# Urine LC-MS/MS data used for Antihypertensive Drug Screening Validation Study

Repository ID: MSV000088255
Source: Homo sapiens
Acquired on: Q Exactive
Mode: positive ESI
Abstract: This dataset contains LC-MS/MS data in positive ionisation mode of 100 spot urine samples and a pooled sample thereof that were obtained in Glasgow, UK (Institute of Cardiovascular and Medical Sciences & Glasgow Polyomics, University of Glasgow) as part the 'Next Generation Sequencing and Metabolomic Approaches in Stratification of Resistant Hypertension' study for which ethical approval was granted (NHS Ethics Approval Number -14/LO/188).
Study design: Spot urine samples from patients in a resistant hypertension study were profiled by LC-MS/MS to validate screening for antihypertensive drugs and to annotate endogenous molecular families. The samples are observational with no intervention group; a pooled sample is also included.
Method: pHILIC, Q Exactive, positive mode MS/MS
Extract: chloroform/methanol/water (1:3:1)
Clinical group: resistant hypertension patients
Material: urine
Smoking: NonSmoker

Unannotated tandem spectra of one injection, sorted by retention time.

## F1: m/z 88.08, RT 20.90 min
53.039:3 70.065:63 71.049:4 71.068:2 88.076:100

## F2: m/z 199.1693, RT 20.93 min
53.003:9 55.055:16 69.070:100 71.049:2 83.086:2 111.117:72

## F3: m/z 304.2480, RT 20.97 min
53.003:5 55.055:9 69.070:76 71.049:2 83.086:2 111.116:100 199.169:12

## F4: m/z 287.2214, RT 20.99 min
53.002:3 55.054:18 69.070:92 83.086:3 109.031:2 111.116:100 112.971:3

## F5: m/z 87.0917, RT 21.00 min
53.039:15 58.065:10 70.065:100 87.092:19

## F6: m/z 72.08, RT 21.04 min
50.974:1 55.055:24 57.058:12 69.347:2 72.081:100

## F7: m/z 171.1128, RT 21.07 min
55.054:5 57.057:10 72.044:15 83.086:4 84.081:4 89.071:4 108.080:12 111.092:10 125.108:100 152.146:2 154.087:7 171.113:74

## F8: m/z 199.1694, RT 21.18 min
53.002:9 55.055:14 69.070:100 71.049:2 111.116:70 158.155:3

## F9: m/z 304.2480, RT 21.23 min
53.002:6 55.054:11 69.070:72 71.049:2 83.085:3 111.116:100 199.168:12

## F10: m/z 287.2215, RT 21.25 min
53.003:5 53.039:2 55.055:14 60.079:2 69.070:100 83.085:3 111.116:96 198.926:2 219.100:2 243.255:2

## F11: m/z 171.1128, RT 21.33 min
55.054:4 57.057:8 72.045:16 84.081:13 89.071:8 108.080:17 111.092:4 125.108:100 135.826:2 154.087:3 160.922:2 171.113:67

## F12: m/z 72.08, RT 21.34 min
55.055:19 56.639:2 57.058:16 58.227:2 72.081:100

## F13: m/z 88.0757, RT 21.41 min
54.973:2 70.065:63 71.049:2 74.885:2 84.972:2 88.075:100

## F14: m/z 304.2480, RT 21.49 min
53.003:5 55.055:11 69.070:71 71.049:3 83.085:3 111.116:100 199.168:13

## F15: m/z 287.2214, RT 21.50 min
53.003:7 55.055:14 59.069:2 69.070:95 111.117:100 138.063:3 199.169:4 224.195:4

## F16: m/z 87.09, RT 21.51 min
53.039:6 58.065:2 70.065:100 74.096:12 87.092:11

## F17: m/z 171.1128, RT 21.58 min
55.055:2 57.058:13 72.044:20 83.086:3 84.081:10 89.071:3 108.081:12 111.092:3 125.107:100 126.092:2 154.087:4 171.113:84

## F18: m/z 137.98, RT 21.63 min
61.032:9 91.103:11 94.066:12 95.063:18 95.068:100 96.958:55 111.063:42 114.968:11

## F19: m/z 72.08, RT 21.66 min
51.806:1 55.055:23 57.057:11 61.292:1 62.441:1 63.367:1 65.790:1 69.078:1 72.081:100

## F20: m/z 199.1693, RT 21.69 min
53.002:8 55.055:15 56.965:2 57.070:2 69.070:100 71.049:3 83.086:3 111.116:76

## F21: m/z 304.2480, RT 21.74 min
53.002:6 55.054:11 69.070:73 83.086:3 111.116:100 199.168:13

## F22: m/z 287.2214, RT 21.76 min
53.002:9 55.054:11 69.070:77 87.878:2 111.116:100 199.169:3 222.838:3 254.267:2

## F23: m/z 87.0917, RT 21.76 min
52.919:2 53.039:14 58.065:4 70.065:100 87.092:17

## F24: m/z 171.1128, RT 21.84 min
55.054:3 57.057:11 72.045:16 83.085:2 84.080:11 89.071:4 108.080:14 111.092:4 125.108:96 126.092:3 154.087:4 171.113:100

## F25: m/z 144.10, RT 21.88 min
56.037:5 57.934:4 58.065:21 84.081:18 144.103:100

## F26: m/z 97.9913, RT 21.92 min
56.965:100 58.279:3 63.748:4 66.461:4 68.580:4 72.081:6 74.096:18

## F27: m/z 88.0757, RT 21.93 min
70.065:58 71.049:4 71.068:2 79.976:2 88.075:100

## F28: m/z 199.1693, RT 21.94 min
53.003:9 55.054:16 69.070:100 71.049:3 83.085:2 111.116:78

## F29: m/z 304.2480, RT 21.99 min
53.002:5 55.054:13 69.070:73 83.085:4 111.116:100 199.168:12

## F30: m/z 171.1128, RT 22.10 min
55.055:3 57.057:10 72.045:14 84.081:6 89.071:9 108.081:12 111.092:3 125.108:100 154.085:3 171.113:94
